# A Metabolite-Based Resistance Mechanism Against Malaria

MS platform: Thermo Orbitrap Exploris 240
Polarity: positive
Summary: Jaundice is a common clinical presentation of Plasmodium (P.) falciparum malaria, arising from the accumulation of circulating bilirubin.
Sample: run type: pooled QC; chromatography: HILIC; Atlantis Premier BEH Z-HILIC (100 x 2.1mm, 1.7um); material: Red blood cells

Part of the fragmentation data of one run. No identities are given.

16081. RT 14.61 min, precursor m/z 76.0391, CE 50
40.230   100 / 56.581   85

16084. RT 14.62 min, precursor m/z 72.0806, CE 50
55.054   1 / 72.081   100

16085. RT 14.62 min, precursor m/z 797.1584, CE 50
400.164   24 / 411.228   30 / 445.214   32 / 467.187   38 / 468.190   27 /
515.274   30 / 524.243   31 / 553.305   51 / 554.279   39 / 654.362   79 /
655.358   33 / 656.376   33 / 656.876   29 / 682.357   29 / 693.373   30 /
749.437   42 / 767.446   100 / 768.449   41 / 772.424   41

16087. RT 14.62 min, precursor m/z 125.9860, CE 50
47.945   38 / 84.104   38 / 84.960   55 / 108.045   100

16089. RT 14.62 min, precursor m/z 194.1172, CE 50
45.033   100 / 45.125   20 / 46.413   19 / 48.875   18 / 89.060   43

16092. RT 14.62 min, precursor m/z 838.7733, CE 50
110.071   100 / 120.081   27 / 129.102   31 / 475.240   20

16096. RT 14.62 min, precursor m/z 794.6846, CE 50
110.072   100 / 144.901   87 / 419.655   99 / 438.526   92

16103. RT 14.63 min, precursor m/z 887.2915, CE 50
110.071   100 / 120.080   55 / 129.102   47 / 162.081   41 / 816.898   41

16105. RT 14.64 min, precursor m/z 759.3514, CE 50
542.849   100

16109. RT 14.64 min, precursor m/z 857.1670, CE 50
110.072   100 / 120.081   31 / 129.102   100 / 142.156   29 / 150.908   26 /
345.343   30 / 538.868   29

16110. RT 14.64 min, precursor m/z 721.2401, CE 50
961.168   82 / 1276.808   88 / 2671.600   100

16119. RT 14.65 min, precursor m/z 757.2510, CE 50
466.288   55 / 553.312   81 / 560.633   64 / 654.360   100 / 750.442   80 /
752.554   86

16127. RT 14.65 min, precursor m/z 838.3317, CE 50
2871.990   86 / 5266.623   100

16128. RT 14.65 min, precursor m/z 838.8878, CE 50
91.054   52 / 110.071   100 / 120.081   56 / 129.103   53

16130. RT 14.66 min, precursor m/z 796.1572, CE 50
409.478   79 / 434.404   86 / 434.486   100 / 595.088   90 / 641.368   94

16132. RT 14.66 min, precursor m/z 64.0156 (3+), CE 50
90.824   74 / 94.065   90 / 99.655   100 / 119.870   80 / 159.359   88

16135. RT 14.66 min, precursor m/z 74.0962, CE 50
46.065   10 / 74.096   100

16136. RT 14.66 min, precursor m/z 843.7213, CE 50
618.223   70 / 654.356   100 / 700.405   71 / 772.429   91

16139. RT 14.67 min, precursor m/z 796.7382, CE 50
553.308   50 / 594.319   34 / 637.341   44 / 654.365   100 / 655.378   60 /
767.445   89 / 772.424   52

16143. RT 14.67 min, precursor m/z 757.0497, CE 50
654.365   64 / 719.415   67 / 753.650   100

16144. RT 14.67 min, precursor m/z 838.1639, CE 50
110.071   100 / 156.016   64 / 169.179   75 / 249.240   76 / 393.812   73 /
650.045   66

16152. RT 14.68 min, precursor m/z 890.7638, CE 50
400.166   21 / 441.193   22 / 467.188   20 / 476.265   22 / 524.242   20 /
538.230   17 / 553.312   34 / 554.291   26 / 583.309   16 / 637.329   21 /
654.357   100 / 655.366   19 / 656.366   26 / 724.372   17 / 749.439   30 /
760.411   20 / 767.433   73 / 768.450   37 / 772.427   29 / 772.925   22 /
773.419   28 / 791.403   20 / 795.412   26 / 808.448   19 / 813.419   22 /
820.483   28 / 822.401   24 / 866.509   33 / 867.498   19 / 886.487   21

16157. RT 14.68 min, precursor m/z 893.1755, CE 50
524.241   100 / 767.439   94

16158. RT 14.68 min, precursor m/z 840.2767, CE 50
840.345   100 / 840.997   92 / 1379.599   94

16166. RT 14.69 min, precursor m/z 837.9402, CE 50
110.072   100 / 129.102   69 / 369.085   53 / 535.209   60

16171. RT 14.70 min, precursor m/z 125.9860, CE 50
65.068   32 / 65.964   31 / 84.960   100 / 108.045   97 / 123.929   34

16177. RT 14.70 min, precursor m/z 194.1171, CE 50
58.065   25 / 91.056   11 / 107.049   23 / 135.044   100 / 194.118   48

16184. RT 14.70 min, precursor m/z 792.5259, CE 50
96.188   95 / 118.677   90 / 133.648   93 / 214.074   93 / 230.240   100

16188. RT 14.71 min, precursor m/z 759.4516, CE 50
417.686   89 / 430.460   100

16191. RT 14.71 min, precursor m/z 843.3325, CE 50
534.476   87 / 767.438   86 / 791.429   100 / 821.140   96

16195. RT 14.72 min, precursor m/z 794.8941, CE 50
110.072   100 / 172.286   85 / 402.701   92 / 486.888   83

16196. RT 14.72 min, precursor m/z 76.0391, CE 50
44.961   96 / 47.362   82 / 48.045   89 / 52.794   90 / 76.040   100

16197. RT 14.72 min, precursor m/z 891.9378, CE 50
553.322   74 / 654.353   100 / 767.448   95

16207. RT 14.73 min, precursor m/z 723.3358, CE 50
759.740   89 / 1169.286   100

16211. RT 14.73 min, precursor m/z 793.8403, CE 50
92.364   54 / 132.760   46 / 228.428   100 / 458.107   51 / 777.074   57

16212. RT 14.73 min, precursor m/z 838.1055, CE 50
94.119   100 / 129.521   92

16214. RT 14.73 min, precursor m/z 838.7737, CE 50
102.360   22 / 110.071   100 / 120.081   63 / 129.101   33 / 228.426   37

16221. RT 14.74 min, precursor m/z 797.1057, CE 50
400.162   36 / 424.498   24 / 466.275   35 / 467.189   52 / 493.269   28 /
497.211   35 / 518.261   25 / 524.243   51 / 538.233   25 / 542.293   33 /
553.308   67 / 554.294   25 / 575.313   37 / 582.287   26 / 612.374   33 /
636.839   42 / 654.362   100 / 655.376   31 / 749.439   42 / 767.449   89 /
794.792   50

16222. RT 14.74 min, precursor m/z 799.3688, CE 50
553.309   60 / 654.365   100 / 709.863   62 / 767.443   72 / 795.398   81

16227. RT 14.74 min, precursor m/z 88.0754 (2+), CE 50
41.596   12 / 43.018   28 / 58.201   11 / 64.848   9 / 70.065   64 /
79.037   9 / 88.076   100 / 92.271   12 / 94.339   11 / 130.073   9 /
173.687   9
